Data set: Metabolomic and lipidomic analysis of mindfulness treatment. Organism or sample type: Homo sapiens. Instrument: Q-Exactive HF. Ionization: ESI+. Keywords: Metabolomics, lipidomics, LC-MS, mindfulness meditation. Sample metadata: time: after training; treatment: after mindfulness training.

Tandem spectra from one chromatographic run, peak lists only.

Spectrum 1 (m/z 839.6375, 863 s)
intense (over 25%):
86.0968, 162.9554, 184.0729, 780.5624, 839.6378
moderate (5 to 25%):
71.0736, 146.9819
faint (up to 5%):
74.0763, 104.1071, 331.8194, 387.8151, 550.5723, 698.8551, 837.8864

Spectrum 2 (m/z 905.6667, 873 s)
intense (over 25%):
86.0968, 184.0729, 654.6146, 837.6801
moderate (5 to 25%):
124.9997, 146.9813, 185.0764, 778.6068
faint (up to 5%):
71.0736

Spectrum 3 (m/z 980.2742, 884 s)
intense (over 25%):
73.0473, 91.0576, 149.0444, 167.0548, 221.0837, 225.0429, 239.0947, 285.0089, 299.0609, 355.0673, 359.0275, 429.0883, 503.1063
moderate (5 to 25%):
281.0506

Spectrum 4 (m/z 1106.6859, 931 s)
intense (over 25%):
90.9770, 158.9638, 226.9508
moderate (5 to 25%):
184.0990, 227.1528, 902.7181
faint (up to 5%):
275.1095, 332.1688, 377.0615, 1067.2462

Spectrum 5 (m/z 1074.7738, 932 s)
intense (over 25%):
116.9679, 184.0727, 195.0356
moderate (5 to 25%):
86.0968, 196.0392
faint (up to 5%):
185.0762

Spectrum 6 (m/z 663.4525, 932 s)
intense (over 25%):
327.0758, 383.1396, 439.2037, 495.2648, 551.3260, 607.3896, 663.4531
moderate (5 to 25%):
57.0705, 356.9722, 366.9033, 631.1497
faint (up to 5%):
154.1155, 213.9464, 302.8508

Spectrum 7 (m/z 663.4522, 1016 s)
intense (over 25%):
327.0764, 383.1388, 439.2021, 495.2650, 607.3922, 663.4511
moderate (5 to 25%):
57.0704, 551.3256

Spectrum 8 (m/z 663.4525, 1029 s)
intense (over 25%):
327.0765, 383.1391, 439.2014, 495.2647, 551.3287, 607.3881, 663.4537
moderate (5 to 25%):
57.0705

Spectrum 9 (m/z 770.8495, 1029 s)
intense (over 25%):
90.9770, 158.9636, 226.9505, 362.9235, 430.9137
moderate (5 to 25%):
179.9767, 180.9365, 184.0728, 512.4647, 678.9301, 708.9341

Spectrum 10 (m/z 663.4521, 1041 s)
intense (over 25%):
57.0705, 327.0775, 383.1390, 439.2019, 495.2644, 551.3258, 607.3898, 663.4507
moderate (5 to 25%):
67.0549, 71.0859, 81.0701, 95.0856, 97.1014
faint (up to 5%):
85.1015

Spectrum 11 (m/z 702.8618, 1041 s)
intense (over 25%):
90.9770, 158.9638, 226.9507, 362.9255, 430.9114
moderate (5 to 25%):
226.9272, 294.9380
faint (up to 5%):
183.1148

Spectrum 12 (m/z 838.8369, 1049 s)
intense (over 25%):
90.9769, 158.9639, 226.9506, 430.9123
moderate (5 to 25%):
71.0859, 184.0727, 362.9246, 498.8979, 551.4958, 565.5162, 570.4517, 803.6347

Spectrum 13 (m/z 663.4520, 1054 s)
intense (over 25%):
57.0706, 327.0771, 383.1386, 439.2030, 495.2640, 607.3878, 663.4506
moderate (5 to 25%):
206.8175, 551.3260
faint (up to 5%):
67.0550, 71.0859, 95.0858, 109.1010, 172.1076

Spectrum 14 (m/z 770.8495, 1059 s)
intense (over 25%):
90.9770, 158.9634, 226.9510, 430.9124
moderate (5 to 25%):
82.1174, 116.0521, 173.9275, 184.0742, 254.2064, 362.9252, 498.8985

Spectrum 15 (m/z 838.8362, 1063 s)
intense (over 25%):
90.9770, 158.9635, 226.9507, 430.9106, 565.5137
moderate (5 to 25%):
74.0901, 83.0860, 227.1309, 362.9245, 498.8983, 551.4991, 566.8871

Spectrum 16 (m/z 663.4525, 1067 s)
intense (over 25%):
327.0759, 383.1408, 439.2030, 495.2654, 551.3269, 607.3906, 663.4542
moderate (5 to 25%):
57.0706, 323.1590
faint (up to 5%):
251.0467, 560.1044, 643.7049

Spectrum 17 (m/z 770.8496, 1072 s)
intense (over 25%):
90.9770, 158.9637, 226.9507, 430.9100
moderate (5 to 25%):
184.0728, 248.2925, 304.9015, 362.9246, 366.8487, 396.3575

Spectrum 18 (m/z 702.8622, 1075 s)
intense (over 25%):
90.9770, 158.9636, 226.9509, 362.9236, 430.9140
moderate (5 to 25%):
294.9368
faint (up to 5%):
226.9763, 295.2256

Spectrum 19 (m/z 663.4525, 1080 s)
intense (over 25%):
327.0769, 383.1404, 439.2036, 495.2649, 551.3268, 607.3881, 663.4488
moderate (5 to 25%):
57.0706
faint (up to 5%):
176.1279, 323.1580

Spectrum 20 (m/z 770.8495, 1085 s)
intense (over 25%):
90.9769, 158.9635, 226.9509, 430.9121
moderate (5 to 25%):
95.8755, 362.9257, 436.1832
faint (up to 5%):
107.9726, 223.0706

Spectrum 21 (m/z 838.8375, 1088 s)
intense (over 25%):
90.9771, 158.9629, 226.9506, 430.9102
moderate (5 to 25%):
95.0862, 165.0729, 362.9263, 498.9059, 565.5134, 566.8913
faint (up to 5%):
65.0789

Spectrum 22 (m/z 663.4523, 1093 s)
intense (over 25%):
327.0774, 383.1388, 439.2016, 495.2643, 551.3289, 607.3880, 663.4517
moderate (5 to 25%):
57.0705
faint (up to 5%):
323.1575

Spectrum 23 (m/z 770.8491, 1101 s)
intense (over 25%):
90.9770, 158.9640, 226.9510, 362.9256, 430.9124
moderate (5 to 25%):
184.0729, 380.8205, 498.8926
faint (up to 5%):
94.1261, 270.9623

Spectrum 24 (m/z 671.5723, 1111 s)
intense (over 25%):
671.5715
moderate (5 to 25%):
208.0069, 303.2282
faint (up to 5%):
73.0291, 73.9875, 209.1589, 233.1531

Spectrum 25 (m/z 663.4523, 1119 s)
intense (over 25%):
327.0770, 383.1390, 439.2019, 495.2643, 607.3878, 663.4484
moderate (5 to 25%):
57.0704, 551.3274
faint (up to 5%):
251.0465, 594.6885

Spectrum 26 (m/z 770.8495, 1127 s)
intense (over 25%):
90.9770, 158.9638, 226.9510, 362.9249, 430.9138
moderate (5 to 25%):
56.0089

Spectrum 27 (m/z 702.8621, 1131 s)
intense (over 25%):
90.9769, 158.9636, 226.9510, 362.9249, 430.9127
faint (up to 5%):
294.9403, 498.8982

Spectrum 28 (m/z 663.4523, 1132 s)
intense (over 25%):
327.0772, 383.1393, 439.2024, 495.2641, 607.3874, 663.4518
moderate (5 to 25%):
57.0704, 323.1560, 551.3247
faint (up to 5%):
476.6988

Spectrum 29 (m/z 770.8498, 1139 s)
intense (over 25%):
90.9770, 158.9638, 226.9510, 362.9240, 430.9117
moderate (5 to 25%):
498.8992, 691.3827
faint (up to 5%):
142.0925

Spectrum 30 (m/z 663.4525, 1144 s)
intense (over 25%):
327.0766, 383.1393, 439.2022, 495.2640, 607.3919, 663.4562
moderate (5 to 25%):
57.0704, 551.3307
faint (up to 5%):
57.9954, 167.1289, 226.9516

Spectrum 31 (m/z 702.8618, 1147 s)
intense (over 25%):
90.9770, 158.9635, 226.9509, 362.9255, 430.9113

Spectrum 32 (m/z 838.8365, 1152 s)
intense (over 25%):
90.9770, 158.9635, 226.9508, 430.9128
moderate (5 to 25%):
362.9257, 565.5135
faint (up to 5%):
139.0280, 411.8801, 428.9249, 498.9015, 566.8887

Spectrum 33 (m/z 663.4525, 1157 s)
intense (over 25%):
206.7578, 327.0766, 383.1400, 439.2019, 495.2647, 551.3271, 607.3920, 663.4514
moderate (5 to 25%):
57.0705
faint (up to 5%):
57.9398, 251.0469, 574.5961, 616.9212, 624.2657

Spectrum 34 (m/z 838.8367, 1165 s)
intense (over 25%):
90.9771, 158.9637, 226.9508, 430.9117
moderate (5 to 25%):
362.9258, 565.5187
faint (up to 5%):
60.9117, 135.8428, 232.9128, 286.0065, 498.8984

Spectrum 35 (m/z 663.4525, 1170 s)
intense (over 25%):
206.7571, 327.0776, 383.1394, 439.2020, 495.2652, 551.3320, 607.3904, 663.4477
moderate (5 to 25%):
57.0705, 323.1596
faint (up to 5%):
138.8441, 349.2829, 388.3615, 613.3998

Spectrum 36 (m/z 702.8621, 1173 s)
intense (over 25%):
90.9770, 158.9635, 226.9508, 362.9251, 430.9122
faint (up to 5%):
294.9367, 498.9015

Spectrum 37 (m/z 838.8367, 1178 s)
intense (over 25%):
90.9770, 158.9636, 226.9509, 430.9124
moderate (5 to 25%):
362.9234, 566.8878
faint (up to 5%):
62.0939, 74.1034, 147.0585, 250.9452, 457.7622, 565.5222, 618.3070, 682.8193

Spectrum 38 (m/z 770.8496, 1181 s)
intense (over 25%):
90.9769, 158.9638, 226.9511, 362.9240, 430.9126
moderate (5 to 25%):
498.9022
faint (up to 5%):
93.9086

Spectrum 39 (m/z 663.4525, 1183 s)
intense (over 25%):
206.7705, 327.0773, 383.1381, 439.2025, 495.2644, 551.3289, 607.3881, 663.4514
moderate (5 to 25%):
57.0706, 323.1573
faint (up to 5%):
94.9814, 583.5990

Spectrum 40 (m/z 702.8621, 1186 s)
intense (over 25%):
90.9770, 158.9637, 226.9508, 362.9268, 430.9131
faint (up to 5%):
294.9387

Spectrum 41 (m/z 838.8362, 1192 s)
intense (over 25%):
90.9769, 158.9636, 226.9510, 430.9125
moderate (5 to 25%):
362.9249, 498.8948, 566.8898
faint (up to 5%):
407.3326, 577.7397, 689.7495, 701.6926

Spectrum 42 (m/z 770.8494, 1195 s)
intense (over 25%):
90.9770, 158.9639, 226.9507, 362.9260, 430.9111
moderate (5 to 25%):
529.6945
faint (up to 5%):
143.0890, 232.7539, 294.9396

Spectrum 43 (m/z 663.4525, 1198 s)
intense (over 25%):
327.0771, 383.1396, 439.2016, 495.2643, 551.3286, 607.3893, 663.4522
moderate (5 to 25%):
57.0705
faint (up to 5%):
101.1334, 319.3620, 396.1146, 487.2898, 500.8570, 584.7085

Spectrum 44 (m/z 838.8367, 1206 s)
intense (over 25%):
90.9769, 158.9638, 226.9510, 430.9143
moderate (5 to 25%):
362.9256, 498.8979, 566.8831
faint (up to 5%):
70.9118, 74.0046

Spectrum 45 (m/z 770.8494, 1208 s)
intense (over 25%):
90.9769, 158.9637, 226.9510, 362.9267, 430.9114
faint (up to 5%):
68.0645, 238.2069, 463.9340, 474.7124, 498.9001

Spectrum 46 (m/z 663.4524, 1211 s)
intense (over 25%):
327.0775, 383.1418, 439.2007, 495.2654, 551.3283, 607.3903
moderate (5 to 25%):
57.0704, 663.4471
faint (up to 5%):
323.1589, 532.5162, 632.7891

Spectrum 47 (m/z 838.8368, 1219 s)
intense (over 25%):
90.9770, 158.9637, 226.9509, 430.9119
moderate (5 to 25%):
226.9273, 362.9248, 498.8982
faint (up to 5%):
566.8829

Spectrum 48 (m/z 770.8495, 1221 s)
intense (over 25%):
90.9769, 158.9636, 226.9507, 362.9255, 430.9130
moderate (5 to 25%):
226.9739, 498.8956
faint (up to 5%):
184.0748, 217.2599

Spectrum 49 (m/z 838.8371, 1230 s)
intense (over 25%):
90.9770, 158.9639, 226.9509, 430.9117
moderate (5 to 25%):
226.9740, 362.9269, 498.8976
faint (up to 5%):
127.0208, 261.8673, 287.7564, 566.8857

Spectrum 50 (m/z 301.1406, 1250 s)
intense (over 25%):
301.1402
moderate (5 to 25%):
164.9195
faint (up to 5%):
122.0919, 240.9209, 240.9487
